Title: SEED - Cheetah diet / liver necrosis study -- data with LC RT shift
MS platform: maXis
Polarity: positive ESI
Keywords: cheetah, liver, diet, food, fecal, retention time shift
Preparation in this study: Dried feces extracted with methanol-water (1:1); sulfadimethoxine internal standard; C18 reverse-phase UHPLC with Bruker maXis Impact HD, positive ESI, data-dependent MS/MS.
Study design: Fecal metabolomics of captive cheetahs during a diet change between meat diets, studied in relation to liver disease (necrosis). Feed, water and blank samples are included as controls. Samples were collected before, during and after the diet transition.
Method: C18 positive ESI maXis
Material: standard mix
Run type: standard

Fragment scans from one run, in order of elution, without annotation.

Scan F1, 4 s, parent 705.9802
<pre>
Masse 644.0115, Int. 100
Masse 705.9741, Int. 44
Masse 602.0252, Int. 27
Masse 645.0115, Int. 16
Masse 685.9727, Int. 6
Masse 84.9613, Int. 5
Masse 582.0096, Int. 5
</pre>

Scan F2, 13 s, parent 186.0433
<pre>
Masse 86.9929, Int. 100
Masse 105.0036, Int. 69
Masse 68.9822, Int. 53
Masse 84.9602, Int. 48
Masse 116.9718, Int. 39
Masse 145.0338, Int. 30
Masse 117.0412, Int. 27
Masse 99.0283, Int. 26
Masse 118.9677, Int. 16
Masse 98.9624, Int. 13
Masse 135.0496, Int. 12
Masse 127.0228, Int. 11
Masse 163.0460, Int. 10
Masse 126.9665, Int. 9
</pre>

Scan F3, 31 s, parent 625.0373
<pre>
Masse 622.0284, Int. 100
Masse 623.0308, Int. 18
Masse 540.0059, Int. 12
Masse 477.9901, Int. 5
Masse 558.0182, Int. 4
Masse 393.9717, Int. 3
Masse 475.9928, Int. 3
Masse 455.9887, Int. 2
Masse 331.9542, Int. 2
Masse 413.9785, Int. 2
Masse 415.9727, Int. 2
Masse 541.0070, Int. 2
Masse 351.9610, Int. 1
</pre>

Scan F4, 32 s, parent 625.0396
<pre>
Masse 622.0286, Int. 100
Masse 623.0314, Int. 19
Masse 540.0065, Int. 13
Masse 477.9903, Int. 5
Masse 558.0176, Int. 4
Masse 475.9953, Int. 3
Masse 455.9868, Int. 3
Masse 393.9702, Int. 3
Masse 415.9727, Int. 2
Masse 541.0073, Int. 1
Masse 331.9549, Int. 1
Masse 413.9762, Int. 1
</pre>

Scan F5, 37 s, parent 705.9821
<pre>
Masse 644.0123, Int. 100
Masse 705.9795, Int. 38
Masse 602.0210, Int. 30
Masse 84.9599, Int. 9
Masse 685.9830, Int. 9
Masse 645.0261, Int. 7
Masse 603.0287, Int. 6
Masse 657.9753, Int. 5
</pre>

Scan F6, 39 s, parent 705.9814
<pre>
Masse 644.0154, Int. 100
Masse 705.9871, Int. 28
Masse 645.0091, Int. 19
Masse 602.0245, Int. 17
Masse 643.9624, Int. 9
Masse 393.9556, Int. 5
</pre>

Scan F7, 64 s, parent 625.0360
<pre>
Masse 622.0285, Int. 100
Masse 623.0314, Int. 17
Masse 540.0070, Int. 12
Masse 477.9900, Int. 5
Masse 558.0162, Int. 4
Masse 393.9704, Int. 3
Masse 475.9951, Int. 3
Masse 455.9868, Int. 2
Masse 413.9790, Int. 2
Masse 415.9730, Int. 2
Masse 541.0079, Int. 2
Masse 331.9537, Int. 1
</pre>

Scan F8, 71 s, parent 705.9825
<pre>
Masse 644.0087, Int. 100
Masse 705.9766, Int. 40
Masse 602.0259, Int. 27
Masse 645.0164, Int. 19
Masse 685.9725, Int. 11
Masse 582.0107, Int. 7
Masse 84.9612, Int. 6
Masse 545.9833, Int. 6
Masse 622.0211, Int. 6
</pre>

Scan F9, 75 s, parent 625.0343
<pre>
Masse 622.0284, Int. 100
Masse 623.0317, Int. 20
Masse 540.0056, Int. 12
Masse 477.9893, Int. 5
Masse 558.0168, Int. 4
Masse 393.9711, Int. 2
Masse 475.9946, Int. 2
Masse 455.9878, Int. 2
Masse 415.9729, Int. 2
Masse 413.9776, Int. 2
Masse 541.0096, Int. 2
Masse 331.9527, Int. 1
</pre>

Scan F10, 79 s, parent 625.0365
<pre>
Masse 622.0287, Int. 100
Masse 623.0314, Int. 18
Masse 540.0067, Int. 13
Masse 477.9889, Int. 5
Masse 558.0184, Int. 4
Masse 393.9713, Int. 3
Masse 475.9937, Int. 3
Masse 455.9897, Int. 3
Masse 541.0104, Int. 2
Masse 415.9733, Int. 2
Masse 413.9754, Int. 2
Masse 331.9541, Int. 1
</pre>

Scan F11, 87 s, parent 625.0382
<pre>
Masse 622.0288, Int. 100
Masse 623.0314, Int. 18
Masse 540.0058, Int. 11
Masse 477.9897, Int. 4
Masse 558.0168, Int. 4
Masse 475.9937, Int. 3
Masse 393.9717, Int. 3
Masse 455.9879, Int. 2
Masse 413.9770, Int. 2
Masse 415.9731, Int. 2
Masse 541.0079, Int. 1
Masse 331.9536, Int. 1
</pre>

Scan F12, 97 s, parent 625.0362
<pre>
Masse 622.0287, Int. 100
Masse 623.0323, Int. 18
Masse 540.0059, Int. 13
Masse 477.9901, Int. 4
Masse 558.0177, Int. 4
Masse 475.9931, Int. 3
Masse 455.9880, Int. 3
Masse 393.9702, Int. 3
Masse 413.9779, Int. 2
Masse 541.0083, Int. 2
Masse 415.9754, Int. 2
Masse 331.9538, Int. 2
</pre>

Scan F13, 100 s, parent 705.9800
<pre>
Masse 644.0123, Int. 100
Masse 705.9808, Int. 42
Masse 602.0226, Int. 25
Masse 645.0123, Int. 11
Masse 685.9776, Int. 6
Masse 583.0096, Int. 5
Masse 582.0172, Int. 4
Masse 84.9601, Int. 4
</pre>

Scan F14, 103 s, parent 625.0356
<pre>
Masse 622.0289, Int. 100
Masse 623.0317, Int. 19
Masse 540.0059, Int. 11
Masse 477.9890, Int. 4
Masse 558.0161, Int. 4
Masse 475.9938, Int. 3
Masse 455.9868, Int. 2
Masse 393.9710, Int. 2
Masse 413.9771, Int. 2
Masse 541.0120, Int. 2
Masse 415.9720, Int. 1
Masse 331.9537, Int. 1
</pre>

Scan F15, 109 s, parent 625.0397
<pre>
Masse 622.0290, Int. 100
Masse 623.0322, Int. 17
Masse 540.0071, Int. 13
Masse 477.9906, Int. 5
Masse 558.0167, Int. 4
Masse 393.9709, Int. 3
Masse 475.9928, Int. 3
Masse 455.9876, Int. 2
Masse 541.0099, Int. 2
Masse 413.9770, Int. 2
Masse 415.9748, Int. 2
Masse 331.9560, Int. 2
Masse 351.9602, Int. 1
</pre>

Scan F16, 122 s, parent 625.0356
<pre>
Masse 622.0287, Int. 100
Masse 623.0312, Int. 18
Masse 540.0056, Int. 13
Masse 477.9898, Int. 5
Masse 558.0179, Int. 4
Masse 393.9721, Int. 3
Masse 475.9940, Int. 3
Masse 455.9855, Int. 2
Masse 415.9720, Int. 2
Masse 541.0096, Int. 2
Masse 413.9770, Int. 2
Masse 331.9536, Int. 1
Masse 457.9831, Int. 1
</pre>

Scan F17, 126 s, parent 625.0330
<pre>
Masse 622.0289, Int. 100
Masse 623.0310, Int. 19
Masse 540.0066, Int. 11
Masse 477.9896, Int. 5
Masse 558.0186, Int. 4
Masse 475.9953, Int. 3
Masse 393.9709, Int. 3
Masse 455.9886, Int. 2
Masse 415.9725, Int. 2
Masse 413.9774, Int. 2
Masse 541.0105, Int. 2
Masse 331.9521, Int. 1
Masse 351.9612, Int. 1
</pre>

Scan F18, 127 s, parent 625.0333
<pre>
Masse 622.0288, Int. 100
Masse 623.0321, Int. 18
Masse 540.0059, Int. 12
Masse 477.9883, Int. 5
Masse 558.0176, Int. 4
Masse 393.9714, Int. 3
Masse 475.9934, Int. 2
Masse 455.9873, Int. 2
Masse 541.0107, Int. 2
Masse 413.9774, Int. 2
Masse 415.9716, Int. 2
Masse 331.9528, Int. 1
</pre>

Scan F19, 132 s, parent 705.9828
<pre>
Masse 644.0089, Int. 100
Masse 705.9820, Int. 29
Masse 602.0266, Int. 27
Masse 645.0185, Int. 14
</pre>

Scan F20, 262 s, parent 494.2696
<pre>
Masse 494.2694, Int. 100
Masse 277.0922, Int. 9
Masse 491.2658, Int. 9
Masse 133.0867, Int. 8
Masse 491.7579, Int. 7
Masse 177.1112, Int. 5
Masse 492.2605, Int. 4
</pre>

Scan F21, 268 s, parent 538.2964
<pre>
Masse 538.2930, Int. 100
Masse 535.2872, Int. 8
Masse 349.0303, Int. 4
</pre>

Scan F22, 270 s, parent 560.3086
<pre>
Masse 560.3090, Int. 100
Masse 133.0845, Int. 7
Masse 535.7925, Int. 4
</pre>

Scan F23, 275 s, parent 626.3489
<pre>
Masse 623.0314, Int. 100
Masse 624.0347, Int. 30
Masse 626.3511, Int. 21
Masse 541.0079, Int. 12
Masse 622.0304, Int. 7
Masse 477.9888, Int. 5
Masse 540.0053, Int. 5
Masse 393.9685, Int. 4
Masse 478.9911, Int. 4
Masse 456.9939, Int. 3
Masse 559.0217, Int. 3
Masse 542.0067, Int. 3
Masse 477.0010, Int. 2
Masse 394.9693, Int. 2
</pre>

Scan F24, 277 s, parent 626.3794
<pre>
Masse 623.0316, Int. 100
Masse 624.0347, Int. 27
Masse 541.0136, Int. 13
Masse 622.0309, Int. 6
Masse 478.9930, Int. 5
Masse 559.0148, Int. 5
Masse 540.0101, Int. 4
Masse 133.0873, Int. 4
Masse 89.0595, Int. 4
Masse 477.9925, Int. 4
Masse 393.9715, Int. 3
Masse 476.9971, Int. 3
Masse 414.9752, Int. 3
Masse 289.9417, Int. 2
</pre>

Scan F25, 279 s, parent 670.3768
<pre>
Masse 670.3762, Int. 100
Masse 667.3683, Int. 6
Masse 622.0242, Int. 5
Masse 177.1108, Int. 4
Masse 133.0881, Int. 4
</pre>

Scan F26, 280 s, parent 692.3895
<pre>
Masse 692.3874, Int. 100
Masse 89.0600, Int. 10
Masse 133.0862, Int. 7
Masse 622.0349, Int. 6
Masse 144.0783, Int. 5
Masse 166.0896, Int. 4
</pre>

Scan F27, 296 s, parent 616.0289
<pre>
Masse 540.0015, Int. 100
Masse 133.0853, Int. 69
Masse 124.0808, Int. 50
Masse 455.9783, Int. 46
Masse 477.9834, Int. 37
Masse 177.1105, Int. 32
Masse 73.0298, Int. 31
Masse 415.9781, Int. 27
Masse 288.9329, Int. 25
</pre>

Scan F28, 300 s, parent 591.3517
<pre>
Masse 278.1906, Int. 100
Masse 279.1927, Int. 22
Masse 233.1323, Int. 17
Masse 117.0703, Int. 4
Masse 280.1981, Int. 4
Masse 191.0910, Int. 3
Masse 177.1152, Int. 3
Masse 222.9397, Int. 3
Masse 305.9261, Int. 3
Masse 234.1350, Int. 3
</pre>

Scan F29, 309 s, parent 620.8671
<pre>
Masse 540.0067, Int. 100
Masse 477.9885, Int. 36
Masse 558.0178, Int. 32
Masse 475.9932, Int. 26
Masse 393.9718, Int. 21
Masse 455.9878, Int. 20
Masse 413.9788, Int. 17
Masse 415.9725, Int. 13
Masse 541.0103, Int. 11
Masse 331.9536, Int. 9
Masse 351.9605, Int. 9
Masse 289.9450, Int. 7
Masse 269.9371, Int. 6
Masse 457.9840, Int. 6
</pre>

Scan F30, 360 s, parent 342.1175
<pre>
Masse 268.0968, Int. 100
Masse 269.1003, Int. 15
Masse 314.0860, Int. 14
Masse 342.1161, Int. 13
Masse 212.1055, Int. 13
Masse 316.0848, Int. 12
Masse 334.0960, Int. 12
Masse 328.1013, Int. 12
Masse 258.0804, Int. 10
Masse 280.0647, Int. 9
Masse 298.0760, Int. 8
Masse 276.0930, Int. 7
Masse 294.1038, Int. 7
Masse 184.1122, Int. 6
</pre>
